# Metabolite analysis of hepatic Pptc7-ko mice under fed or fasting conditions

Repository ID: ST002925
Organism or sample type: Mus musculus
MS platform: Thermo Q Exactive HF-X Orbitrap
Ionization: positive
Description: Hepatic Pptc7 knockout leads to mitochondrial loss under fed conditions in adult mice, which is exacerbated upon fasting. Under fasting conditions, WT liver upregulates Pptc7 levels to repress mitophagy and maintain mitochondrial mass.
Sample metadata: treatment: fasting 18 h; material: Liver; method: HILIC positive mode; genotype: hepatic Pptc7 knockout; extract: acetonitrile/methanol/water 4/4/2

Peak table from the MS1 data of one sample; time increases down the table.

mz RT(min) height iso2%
453.167 0.63 1.7e7 -
768.553 0.63 1.6e7 13
740.521 0.63 1.3e7 -
766.534 0.63 1.2e7 -
790.536 0.63 1.1e7 -
786.503 0.63 1.0e7 -
716.521 0.63 8.6e6 15
773.492 0.63 6.3e6 14
742.536 0.63 6.0e6 -
473.264 0.63 5.6e6 -
762.504 0.63 5.6e6 -
738.505 0.63 4.3e6 -
173.078 0.65 7.7e6 -
232.061 0.65 4.7e6 -
460.268 0.67 7.2e6 -
104.993 0.67 7.1e6 -
146.019 0.67 4.4e6 -
537.259 0.70 2.5e7 6
298.096 0.74 1.5e7 -
785.500 0.74 1.1e7 -
104.992 0.77 4.7e6 -
685.434 0.81 5.3e6 -
245.186 0.83 4.5e6 -
254.172 0.84 5.4e6 -
217.104 0.84 2.4e7 -
195.122 0.84 1.0e7 -
196.096 0.84 5.2e6 -
316.211 0.85 2.1e7 3
173.078 0.87 6.8e6 -
261.130 0.88 1.4e7 -
239.148 0.88 1.1e7 -
123.055 0.89 1.1e9 -
164.082 0.89 1.7e7 -
124.052 0.89 8.7e6 -
266.172 0.89 6.5e6 -
365.156 0.92 4.5e6 -
321.130 0.96 4.1e7 2
573.379 0.96 2.4e7 8
181.101 0.96 1.4e7 -
612.331 0.96 1.1e7 10
79.022 0.96 5.1e6 -
619.271 0.96 5.0e6 -
337.104 0.96 4.4e6 -
91.055 0.98 9.1e7 -
132.081 0.98 2.2e7 -
106.065 0.98 1.5e7 -
198.128 0.99 8.4e8 1
860.573 0.99 1.9e7 -
226.180 1.03 1.5e7 1
244.190 1.03 1.1e7 -
266.172 1.04 6.3e6 -
153.066 1.07 1.7e7 -
298.096 1.08 3.4e7 1
156.138 1.12 7.2e6 -
124.087 1.16 5.0e6 -
104.993 1.16 4.7e6 -
250.093 1.17 5.5e7 1
203.089 1.17 2.6e7 1
222.115 1.17 4.8e6 4
144.982 1.23 9.0e6 -
316.320 1.41 1.8e7 2
111.055 1.41 1.1e7 -
288.289 1.49 5.4e7 2
243.182 1.67 4.9e6 -
148.097 1.75 4.4e6 -
182.084 1.76 5.0e6 -
663.453 1.81 2.4e7 11
124.087 1.88 4.6e6 -
685.434 1.90 5.0e6 -
134.081 1.93 3.2e7 -
192.159 1.94 3.3e7 -
114.066 1.95 4.5e6 -
331.204 1.97 1.3e7 -
246.152 1.98 6.7e6 -
136.062 2.00 1.3e8 -
476.300 2.00 1.3e7 6
147.076 2.00 5.9e6 -
798.507 2.02 7.1e6 17
137.065 2.04 7.2e6 -
243.182 2.09 4.2e7 -
485.358 2.09 8.6e6 6
233.099 2.09 5.7e6 -
330.336 2.23 4.6e6 -
102.066 2.35 1.7e7 -
302.305 2.37 1.9e7 2
288.289 2.43 1.4e7 2
930.549 2.50 8.3e6 19
477.176 2.50 4.7e6 5
268.104 2.51 4.0e8 1
274.273 2.53 1.3e8 1
318.300 2.64 1.3e7 2
246.242 2.78 2.8e7 1
330.336 2.86 4.7e6 -
316.320 2.91 5.9e6 2
302.305 3.02 2.7e7 2
288.289 3.06 2.2e7 2
212.118 3.12 2.4e7 -
192.159 3.17 4.7e6 -
274.274 3.18 2.5e8 2
200.054 3.18 5.4e6 -
